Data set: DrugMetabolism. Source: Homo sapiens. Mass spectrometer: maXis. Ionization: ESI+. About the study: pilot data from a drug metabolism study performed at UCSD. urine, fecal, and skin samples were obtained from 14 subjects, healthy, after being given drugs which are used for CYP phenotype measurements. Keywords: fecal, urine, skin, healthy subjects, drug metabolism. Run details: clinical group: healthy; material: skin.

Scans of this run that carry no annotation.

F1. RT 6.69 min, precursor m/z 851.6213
115.0715|30.49 117.0881|44.60 166.1225|22.30 175.1314|61.47 195.1481|19.34 204.1529|21.08 233.1731|100.00 262.1967|46.00 283.2688|16.55 320.2356|23.00

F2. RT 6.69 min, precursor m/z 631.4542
189.1631|0.84 269.2515|1.57 307.2441|0.75 403.2399|2.94 404.2487|1.14 529.4061|1.03 587.8932|0.92 615.4924|0.84 629.4841|1.80 631.4547|100.00

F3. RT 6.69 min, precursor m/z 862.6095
117.0865|51.12 175.1310|64.26 186.1239|64.01 215.1443|52.34 302.2071|69.24 389.2491|55.81 563.3762|66.02 858.5769|100.00 859.0757|66.99 859.5790|56.59

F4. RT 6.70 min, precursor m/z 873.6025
175.1337|2.20 563.3774|2.55 621.4443|3.53 737.5012|3.96 853.5810|2.55 869.7061|2.32 870.6683|3.81 871.1262|7.34 871.6255|4.83 873.6025|100.00

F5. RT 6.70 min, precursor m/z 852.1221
99.0753|44.02 108.0835|39.62 115.0700|51.90 117.0865|100.00 137.1042|56.93 157.1186|45.61 175.1310|76.12 204.1536|85.21 233.1744|96.24 291.2149|51.56

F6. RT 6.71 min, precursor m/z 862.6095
99.0759|49.71 117.0872|53.81 186.1226|100.00 215.1440|77.49 244.1676|61.43 273.1888|84.52 302.2076|55.86 679.4646|49.85 858.5767|54.39 859.0798|80.42

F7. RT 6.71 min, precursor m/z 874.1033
157.1204|2.06 186.1227|2.86 389.2543|2.41 505.3336|2.33 679.4580|2.18 871.1249|4.62 871.6198|6.86 872.1280|4.36 872.5950|16.11 874.1014|100.00

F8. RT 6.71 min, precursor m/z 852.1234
99.0765|30.57 108.0828|49.29 115.0713|55.66 117.0862|83.74 157.1187|48.58 166.1262|50.20 175.1303|99.80 233.1767|100.00 262.1925|41.16 291.2160|60.25

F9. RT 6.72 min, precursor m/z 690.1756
108.0823|59.91 117.0880|87.55 137.1045|69.53 166.1263|100.00 175.1318|92.92 215.1459|65.14 233.1753|73.58 447.2938|55.57 505.3324|52.34 563.3724|50.49

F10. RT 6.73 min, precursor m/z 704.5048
117.0873|14.12 175.1320|9.20 193.7739|13.16 233.1734|9.95 261.1373|12.41 365.1358|100.00 366.1402|25.46 380.7450|8.77 563.3862|9.41 701.5055|10.91

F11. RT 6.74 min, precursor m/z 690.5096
99.0752|53.27 108.0829|99.71 117.0873|92.14 137.1038|94.63 166.1265|100.00 175.1315|92.43 215.1496|49.78 233.1735|91.26 447.2944|42.21 621.4182|39.01

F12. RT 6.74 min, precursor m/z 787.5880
99.0798|13.76 108.0854|9.42 117.0883|14.50 137.1050|11.11 175.1285|12.81 215.1453|11.43 233.1728|14.60 235.1541|8.89 784.2047|12.27 787.5893|100.00

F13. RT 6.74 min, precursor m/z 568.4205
108.0832|79.44 117.0861|100.00 135.1019|19.52 137.1035|47.95 157.1209|36.65 175.1316|63.04 233.1700|21.57 411.3576|73.63 412.3759|19.52 565.5596|26.71

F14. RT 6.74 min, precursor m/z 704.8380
99.0776|12.25 117.0862|13.73 157.1201|10.03 175.1320|14.58 186.1210|13.73 193.7747|11.41 328.6807|7.71 365.1361|100.00 366.1375|14.78 438.2874|9.72

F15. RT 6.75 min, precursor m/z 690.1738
108.0822|100.00 117.0870|91.60 137.1043|77.20 166.1261|47.24 175.1314|94.48 195.1461|41.43 215.1454|57.42 233.1732|67.48 273.1872|41.36 447.2940|40.53

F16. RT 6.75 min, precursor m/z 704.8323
108.0811|9.47 117.0878|22.06 137.1065|9.01 175.1294|16.64 233.1751|16.27 261.1343|9.92 267.1737|11.30 365.1365|100.00 366.1376|12.68 409.2624|9.56

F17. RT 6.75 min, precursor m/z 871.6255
115.0718|25.30 157.1201|33.48 215.1413|31.43 563.3797|31.43 679.4663|25.72 737.5043|53.87 795.5469|47.74 853.5803|30.20 862.6160|28.57 871.6252|100.00

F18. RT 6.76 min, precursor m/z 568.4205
87.0388|27.34 99.0748|37.38 108.0824|100.00 117.0878|16.61 137.1021|25.95 157.1217|19.03 175.1310|19.37 233.1751|46.36 411.3615|43.60 565.5480|22.84

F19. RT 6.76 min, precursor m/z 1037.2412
117.0863|79.83 175.1334|61.38 244.1648|60.50 273.1849|61.91 360.2461|48.29 679.4672|65.04 737.5021|100.00 795.5467|71.29 853.5863|84.38 911.6291|42.04

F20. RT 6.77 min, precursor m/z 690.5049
99.0747|41.21 108.0824|64.79 117.0870|100.00 137.1034|64.99 166.1253|65.33 175.1306|65.87 195.8022|53.91 215.1491|61.38 233.1728|77.54 244.1641|36.57

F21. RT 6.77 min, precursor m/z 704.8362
99.0754|15.65 117.0840|9.57 137.1047|18.13 155.0758|10.14 175.1301|23.43 203.0901|9.91 233.1729|14.53 291.2096|13.40 365.1357|100.00 438.2866|11.94

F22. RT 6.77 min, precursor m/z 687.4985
87.0391|20.43 99.0755|16.00 108.0822|42.92 115.0718|35.72 117.0875|100.00 137.1043|47.85 157.1203|19.60 166.1267|23.73 175.1309|75.00 233.1739|46.73

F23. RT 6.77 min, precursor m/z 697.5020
186.1240|99.07 247.8293|90.14 305.8688|54.83 325.2186|72.46 409.2665|100.00 438.2863|55.08 447.2923|52.49 467.3114|80.96 496.3323|72.95 525.3585|66.85

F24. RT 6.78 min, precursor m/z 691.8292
108.0821|75.59 115.0711|37.30 117.0870|96.73 137.1041|44.58 166.1255|52.29 175.1310|100.00 195.1461|35.96 195.8014|35.13 215.1447|45.31 233.1734|57.96

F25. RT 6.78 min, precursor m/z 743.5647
108.0845|4.47 117.0896|6.87 176.1342|4.05 204.1557|5.29 227.2007|10.83 283.2646|6.62 434.3134|3.97 740.6194|5.79 741.4689|4.14 743.5657|100.00

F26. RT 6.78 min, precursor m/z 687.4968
87.0382|22.77 99.0755|19.42 108.0815|64.89 115.0711|21.44 117.0874|100.00 137.1043|42.72 157.1192|23.11 166.1259|34.79 175.1317|76.37 233.1731|57.67

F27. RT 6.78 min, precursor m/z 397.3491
81.0640|8.21 125.1096|7.85 145.1014|7.48 173.1318|5.84 256.2181|7.85 312.2778|6.38 357.0001|5.84 378.0020|7.30 395.3683|38.13 397.3497|100.00

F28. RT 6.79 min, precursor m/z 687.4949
99.0770|32.45 108.0822|65.19 115.0712|24.77 117.0877|100.00 137.1045|46.90 157.1190|22.02 166.1258|36.33 175.1308|86.96 195.1472|23.21 233.1747|58.35

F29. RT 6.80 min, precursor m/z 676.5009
115.1085|3.59 117.0881|5.42 173.1540|5.81 175.1307|9.86 176.1326|2.95 233.1767|6.45 337.1050|48.05 338.1080|10.55 365.1347|100.00 366.1362|16.78

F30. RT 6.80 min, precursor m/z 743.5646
108.0806|22.08 175.1306|19.84 227.2011|7.36 231.1601|7.36 233.1784|11.45 291.2235|9.81 433.2994|7.77 740.5734|10.63 741.5962|11.25 743.5659|100.00

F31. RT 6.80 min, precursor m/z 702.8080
117.0873|76.66 175.1319|55.91 365.1362|83.64 438.2854|74.56 467.8114|36.30 496.3321|37.45 698.9871|100.00 699.4991|42.46 699.5422|36.79 700.5437|41.02

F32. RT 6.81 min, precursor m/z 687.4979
99.0764|29.03 108.0818|70.02 115.0716|24.44 117.0874|100.00 137.1037|53.52 157.1198|23.51 166.1258|48.56 175.1312|94.09 233.1730|50.24 291.2162|20.13

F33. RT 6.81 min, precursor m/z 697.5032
117.0864|79.44 186.1229|55.91 215.1423|74.51 244.1669|58.11 409.2629|65.19 438.2914|100.00 467.3107|91.50 467.8162|51.22 496.3318|66.02 525.3535|55.62

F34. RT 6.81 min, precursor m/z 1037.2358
101.0913|60.16 117.0868|100.00 175.1300|71.04 235.1625|54.83 264.1826|60.64 273.1854|55.57 360.2528|59.13 737.5056|65.48 795.5526|62.70 853.5759|66.50

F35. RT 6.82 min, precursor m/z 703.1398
99.0773|27.22 117.0886|46.58 175.1315|60.69 291.2195|28.71 365.1393|78.12 409.2694|37.94 438.2862|41.36 699.4852|48.51 699.5381|100.00 700.5447|60.40

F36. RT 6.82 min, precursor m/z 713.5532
175.1323|36.16 233.1762|32.47 679.4660|16.98 710.4633|27.37 710.8021|50.44 711.1349|26.98 711.4686|26.07 711.5748|33.28 711.8104|17.69 713.5545|100.00

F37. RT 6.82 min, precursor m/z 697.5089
117.0870|71.39 244.1649|75.73 247.8287|71.09 267.1781|65.92 389.2457|68.51 409.2646|78.32 438.2870|100.00 467.3081|100.00 505.3365|78.91 525.3506|69.09

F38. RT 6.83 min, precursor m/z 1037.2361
99.0763|58.25 117.0875|100.00 175.1312|80.76 206.1382|58.54 233.1733|63.38 273.1866|77.78 302.2092|72.36 447.3127|59.18 563.3751|59.18 737.5108|80.18

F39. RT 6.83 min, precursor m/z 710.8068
117.0875|16.96 175.1310|11.97 215.1476|14.67 227.1963|16.24 365.1347|88.43 366.1385|22.79 621.4267|13.11 706.8147|34.45 707.1489|100.00 707.4869|43.60

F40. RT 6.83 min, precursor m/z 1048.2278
117.0871|1.29 233.1761|2.29 563.3746|1.34 679.4703|1.75 737.4951|2.13 969.6857|1.47 1045.2540|9.08 1045.7446|6.14 1046.2539|8.79 1048.2266|100.00

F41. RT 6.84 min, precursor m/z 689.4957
108.0816|71.78 117.0875|100.00 137.1037|68.26 166.1252|59.38 175.1317|79.79 215.1478|64.79 233.1718|69.48 244.1664|37.23 273.1873|36.60 689.4969|83.45

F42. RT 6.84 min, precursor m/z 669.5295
91.0495|27.08 115.0714|20.08 175.1312|12.31 269.2482|34.08 325.1979|9.85 365.1376|18.55 539.3535|7.76 666.6454|8.90 667.5548|9.47 669.5288|100.00

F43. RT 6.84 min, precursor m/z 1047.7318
186.1212|1.77 488.3515|1.77 563.3779|1.73 679.4575|2.78 795.5391|4.84 997.1411|1.77 1027.7102|2.28 1045.2386|9.79 1045.7554|14.59 1047.7266|100.00

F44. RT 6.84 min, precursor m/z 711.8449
115.0690|26.58 117.0879|93.37 166.1266|30.43 175.1324|46.87 195.1498|28.68 195.8013|34.62 291.2170|31.82 366.1402|73.07 563.3725|27.63 710.1340|100.00

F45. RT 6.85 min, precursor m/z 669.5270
91.0511|22.50 115.0691|9.92 117.0861|10.47 269.2518|18.08 311.2897|6.29 365.1367|17.42 666.5550|6.95 667.4493|5.84 667.5524|17.09 669.5300|100.00

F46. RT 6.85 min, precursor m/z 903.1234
117.0890|7.91 233.1761|7.76 795.5504|7.32 899.6320|18.30 900.1359|19.63 900.6434|9.37 901.1226|6.74 901.5416|7.03 901.6163|59.90 903.1238|100.00

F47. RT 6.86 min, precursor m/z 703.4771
108.0809|33.62 117.0859|59.86 157.1189|31.71 175.1305|45.80 247.8304|26.88 325.2200|31.93 365.1365|100.00 366.1393|41.38 447.2892|28.98 467.3123|26.68

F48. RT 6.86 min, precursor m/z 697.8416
99.0755|49.00 186.1226|61.18 247.8294|63.62 389.2516|46.19 409.2667|55.42 438.2907|100.00 447.2881|58.01 496.3293|58.98 525.3494|72.41 525.8513|53.22

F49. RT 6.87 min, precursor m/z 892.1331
101.0936|57.37 117.0888|100.00 175.1289|83.50 186.1201|58.74 215.1417|56.35 244.1642|80.42 273.1855|95.17 302.2069|85.21 331.2292|68.41 888.0961|91.06

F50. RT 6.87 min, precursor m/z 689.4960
108.0812|45.80 117.0868|89.89 137.1032|42.58 166.1242|46.36 175.1301|61.96 186.1224|43.80 195.8024|41.06 215.1488|48.54 233.1721|42.77 689.4952|100.00

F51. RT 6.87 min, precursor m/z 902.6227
117.0836|7.14 200.1149|3.53 472.8826|2.97 621.4198|4.50 899.6404|4.98 899.9584|3.13 900.1433|7.31 900.2894|3.53 900.6432|5.06 902.6239|100.00

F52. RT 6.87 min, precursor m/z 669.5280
91.0512|4.75 115.0669|6.22 118.0843|3.85 269.2397|5.54 282.2796|4.53 325.2018|9.16 365.1471|8.37 462.3806|5.20 667.5292|6.22 669.5327|100.00

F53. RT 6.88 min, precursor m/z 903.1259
157.1205|3.14 233.1734|3.08 564.3786|3.19 737.5042|3.19 899.6455|4.90 900.1381|20.91 900.6392|11.01 901.1541|7.43 901.6176|22.51 903.1245|100.00

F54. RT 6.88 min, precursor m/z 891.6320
117.0864|39.72 175.1308|50.00 186.1234|46.48 215.1462|41.09 273.1885|72.71 302.2030|37.57 679.4594|38.11 887.6004|43.51 888.1050|100.00 888.5890|42.97

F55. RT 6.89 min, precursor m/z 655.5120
169.0306|2.88 279.2512|3.81 297.2468|3.55 337.1049|45.02 338.1074|47.63 339.1103|10.06 399.1764|3.38 575.1697|3.21 653.5420|3.55 655.5146|100.00

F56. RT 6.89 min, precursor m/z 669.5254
91.0454|7.20 117.0856|9.22 215.1573|4.98 325.2039|4.15 366.1440|5.17 666.5449|5.08 666.6464|3.97 667.3979|3.78 667.5518|12.27 669.5298|100.00

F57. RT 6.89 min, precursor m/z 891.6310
117.0878|79.54 175.1305|86.62 186.1212|53.66 215.1431|72.66 244.1662|66.80 273.1867|100.00 302.2062|85.21 737.5049|51.61 888.1045|89.26 888.6046|52.00

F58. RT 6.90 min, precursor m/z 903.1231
157.1104|3.01 621.4272|2.62 899.6209|3.01 899.9525|3.69 900.1398|6.15 900.6510|8.73 901.0917|3.48 901.1484|4.51 901.6113|17.57 903.1238|100.00

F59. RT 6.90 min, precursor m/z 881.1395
108.0818|56.54 115.0703|30.35 117.0860|74.90 137.1039|37.99 157.1188|29.25 175.1295|100.00 204.1522|31.67 233.1756|81.64 262.1951|50.00 291.2155|82.76

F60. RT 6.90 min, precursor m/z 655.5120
175.1334|3.59 273.1859|3.48 337.1075|51.66 338.1076|85.99 339.1111|10.55 440.9176|3.94 634.5782|4.87 652.5419|4.06 653.5532|3.59 655.5133|100.00

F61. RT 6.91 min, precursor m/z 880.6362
108.0832|34.28 115.0705|26.66 117.0851|64.60 137.1059|33.33 175.1307|100.00 195.1459|29.20 204.1518|53.17 233.1730|83.98 262.1945|38.72 291.2170|64.45

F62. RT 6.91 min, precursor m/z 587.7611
87.0391|31.52 108.0816|45.02 115.0738|20.25 117.0875|100.00 137.1030|42.43 157.1206|29.91 175.1294|27.98 233.1766|30.22 558.0049|24.44 586.0395|44.04

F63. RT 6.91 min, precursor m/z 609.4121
117.0897|27.70 175.0775|19.84 232.1120|34.31 267.1494|22.73 290.1528|28.94 444.2639|25.62 444.7589|19.43 539.2620|22.73 550.9825|19.01 609.4130|100.00

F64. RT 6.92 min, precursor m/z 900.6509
175.1310|47.01 215.1433|41.08 331.7301|36.21 505.3294|34.59 506.3444|31.90 563.3830|37.84 621.4202|39.46 679.4568|35.67 795.5472|45.41 900.6573|100.00

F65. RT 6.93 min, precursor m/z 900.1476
115.0727|22.60 117.0885|48.69 175.1300|27.38 215.1369|22.17 389.2543|56.07 563.3801|42.15 621.4247|42.59 679.4539|44.33 737.5079|27.82 900.1449|100.00

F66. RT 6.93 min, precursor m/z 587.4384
87.0392|10.93 108.0828|30.76 117.0886|100.00 137.1003|29.83 157.1222|19.59 175.1292|58.79 227.2003|28.71 233.1723|25.98 558.0138|37.13 585.5121|15.26

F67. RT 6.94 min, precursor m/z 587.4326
99.0727|26.22 108.0828|100.00 115.0712|41.72 117.0861|81.69 137.1042|68.46 175.1303|77.59 195.1471|27.49 227.2023|35.89 233.1759|77.88 558.0244|25.20

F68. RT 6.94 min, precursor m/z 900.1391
157.1192|27.81 186.1242|18.41 206.1351|18.77 244.1720|20.58 505.3411|31.76 563.3837|42.97 679.4579|28.15 795.5421|18.77 897.6713|20.21 900.1450|100.00

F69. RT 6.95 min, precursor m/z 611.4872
118.0859|11.86 247.8253|8.03 261.1415|14.78 365.1494|7.67 447.2899|8.39 563.3798|9.67 592.5541|9.49 609.4169|78.81 609.7446|44.70 611.4901|100.00

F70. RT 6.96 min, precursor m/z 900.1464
215.1460|39.99 275.7241|32.74 331.2083|27.88 447.2926|52.10 505.3307|35.16 563.4099|25.46 621.4175|53.96 679.4651|47.27 853.5807|43.63 900.1487|100.00

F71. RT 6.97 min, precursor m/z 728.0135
175.1313|8.56 724.8233|11.35 725.1531|7.31 725.4906|10.58 725.5351|12.89 725.5899|100.00 725.8365|12.70 726.1630|20.09 726.4961|12.50 728.0112|37.40

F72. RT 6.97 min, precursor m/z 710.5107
108.0839|9.11 117.0861|10.02 166.1279|10.02 175.1298|10.33 365.1367|100.00 366.1407|28.39 706.4838|10.41 706.8149|41.38 707.1520|29.91 707.4870|12.16

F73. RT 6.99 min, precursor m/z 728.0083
309.2850|6.95 685.4310|6.78 724.8423|5.47 725.1626|4.25 725.4866|12.50 725.5917|100.00 725.8325|14.62 726.1658|11.11 726.4905|5.31 728.0024|42.90

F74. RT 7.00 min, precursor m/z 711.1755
108.0823|29.44 117.0857|21.66 137.1051|23.99 175.1331|34.42 195.1486|16.04 233.1724|31.47 365.1354|100.00 366.1400|52.49 708.5948|20.56 709.5004|14.17

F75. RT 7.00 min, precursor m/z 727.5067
117.0893|11.44 173.1528|9.69 269.2425|5.10 309.2817|8.18 724.8127|9.44 725.1555|5.43 725.4954|43.85 725.5905|100.00 725.8249|19.30 727.5026|34.33

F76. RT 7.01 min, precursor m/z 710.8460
108.0825|29.52 117.0863|41.72 175.1310|19.76 186.1238|16.31 365.1371|100.00 366.1418|48.14 706.8278|20.67 707.1499|25.42 707.4922|26.56 707.5812|24.65

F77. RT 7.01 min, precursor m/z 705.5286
99.0769|11.66 101.0918|16.75 115.0706|11.19 117.0880|40.55 166.1251|14.29 175.1306|23.24 233.1753|25.95 283.2618|25.88 365.1364|100.00 366.1402|15.43

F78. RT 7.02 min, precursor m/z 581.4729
208.0971|3.79 223.0803|4.39 229.2173|4.62 267.1518|6.52 273.1688|3.91 411.3575|9.24 412.3652|6.28 578.6620|12.56 579.5060|14.10 581.4803|100.00

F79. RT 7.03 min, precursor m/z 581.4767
160.9798|5.62 365.1342|6.87 395.3632|7.33 409.2202|5.77 411.3112|6.09 411.3656|12.48 412.3640|5.62 578.6270|6.56 579.9263|11.86 581.4731|100.00

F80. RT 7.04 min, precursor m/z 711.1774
117.0878|33.89 137.1030|21.02 166.1239|21.92 175.1329|30.25 253.8463|26.10 273.1937|20.29 365.1356|100.00 366.1377|47.29 707.4896|21.37 709.5849|22.64

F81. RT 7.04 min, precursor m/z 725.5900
91.0481|5.78 117.0865|9.53 291.2138|6.23 543.3347|4.19 551.3321|7.43 663.4507|14.87 664.4573|11.82 685.4302|4.76 723.8379|4.76 725.5903|100.00

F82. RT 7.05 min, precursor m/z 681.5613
115.0713|4.16 166.1254|4.10 175.1344|4.10 233.1760|5.13 337.1054|38.38 338.1042|5.00 365.1366|100.00 366.1393|21.92 367.1411|4.30 681.5650|19.23

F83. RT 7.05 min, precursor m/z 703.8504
108.0822|32.59 117.0853|41.67 137.1055|24.21 157.1218|23.66 175.1306|57.76 233.1785|22.69 234.1741|14.17 283.2660|28.88 365.1367|100.00 366.1424|14.31

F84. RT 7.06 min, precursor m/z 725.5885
115.0709|4.44 117.0882|6.17 175.1291|7.28 309.2738|5.62 409.2654|3.88 495.2629|4.23 496.8304|4.16 607.3940|7.84 663.4745|10.40 725.5876|100.00

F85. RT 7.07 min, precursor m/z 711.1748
99.0755|33.06 101.0909|26.98 108.0822|37.16 117.0878|44.63 175.1295|50.59 233.1723|26.83 365.1359|100.00 366.1379|64.40 707.5746|38.84 708.5853|40.11

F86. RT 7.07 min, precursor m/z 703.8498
115.0699|22.40 117.0889|33.20 137.1047|34.96 166.1233|34.18 175.1319|27.71 233.1739|35.16 283.2587|35.57 291.2171|22.01 365.1366|100.00 366.1321|22.40

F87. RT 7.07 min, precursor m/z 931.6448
164.0802|3.86 331.2215|4.21 447.2867|4.91 619.4017|3.74 679.4714|5.50 738.5383|5.73 795.5688|4.44 929.1878|5.73 929.6956|8.18 931.6464|100.00

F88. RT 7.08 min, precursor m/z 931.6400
177.1179|3.70 215.1451|4.87 342.7648|3.70 505.3362|3.79 679.4567|4.96 795.6127|4.15 928.6584|5.32 929.1566|8.56 929.6591|14.25 931.6451|100.00

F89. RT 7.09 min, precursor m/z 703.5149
108.0819|23.96 115.0723|25.76 117.0880|24.10 157.1179|17.31 166.1270|17.72 175.1317|61.38 233.1751|17.46 283.2626|40.31 291.2184|27.00 365.1381|100.00

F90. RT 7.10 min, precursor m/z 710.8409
108.0812|24.11 115.0711|14.88 117.0872|20.45 137.1035|16.47 166.1231|16.15 175.1298|28.25 215.1450|15.36 365.1366|100.00 366.1399|35.40 707.5728|20.76

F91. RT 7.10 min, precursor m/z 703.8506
108.0810|24.56 115.0704|22.56 117.0868|52.64 137.1036|21.30 157.1202|12.16 175.1310|43.36 233.1757|33.84 283.2591|16.80 365.1354|100.00 366.1408|17.66

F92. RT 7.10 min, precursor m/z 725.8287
101.0942|19.40 108.0841|15.70 117.0883|23.46 186.1205|22.22 233.1735|22.93 364.2412|13.05 607.4019|16.58 663.4505|26.28 664.4460|14.99 725.8281|100.00

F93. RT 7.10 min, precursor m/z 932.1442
564.3836|2.93 737.5076|3.05 911.6240|3.23 928.6390|4.70 929.1547|8.48 929.6623|5.79 930.1642|7.50 930.2310|2.87 930.6424|12.26 932.1503|100.00

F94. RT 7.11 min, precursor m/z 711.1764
108.0824|58.40 115.0714|32.67 117.0872|77.54 166.1273|31.93 175.1306|68.65 233.1741|46.75 365.1391|100.00 366.1372|54.69 707.5807|47.92 708.5802|35.69

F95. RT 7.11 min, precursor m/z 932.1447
186.1222|2.49 302.7144|3.37 447.3047|3.37 737.5190|2.59 853.5618|2.49 929.1622|5.13 929.6675|8.45 930.1730|3.88 930.6323|7.62 932.1465|100.00

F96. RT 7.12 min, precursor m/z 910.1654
99.0747|28.30 101.0896|32.15 117.0864|67.04 137.1049|42.31 157.1199|30.49 166.1270|51.37 175.1329|66.75 233.1744|100.00 262.1936|34.89 291.2152|37.92

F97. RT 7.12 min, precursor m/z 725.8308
117.0875|9.60 137.1022|7.96 157.1197|13.49 233.1755|8.65 244.1649|9.34 551.3275|10.47 554.3639|8.48 607.3847|10.30 663.4494|10.99 725.8284|100.00

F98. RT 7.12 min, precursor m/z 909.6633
99.0756|44.43 108.0820|36.50 117.0873|100.00 137.1048|42.41 159.1357|37.87 175.1327|82.52 233.1761|73.49 262.1967|70.31 291.2171|58.74 349.2554|33.33

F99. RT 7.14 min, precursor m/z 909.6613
99.0744|19.87 115.0711|23.11 117.0854|41.63 137.1031|25.34 175.1312|100.00 204.1539|27.59 233.1716|70.07 262.1973|41.99 291.2182|23.61 349.2565|25.46

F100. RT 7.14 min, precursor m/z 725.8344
99.0765|6.62 117.0883|5.78 137.1035|8.19 157.1206|6.73 175.1317|10.61 213.1207|5.50 233.1744|6.23 663.4550|6.90 679.4536|5.50 725.8297|100.00
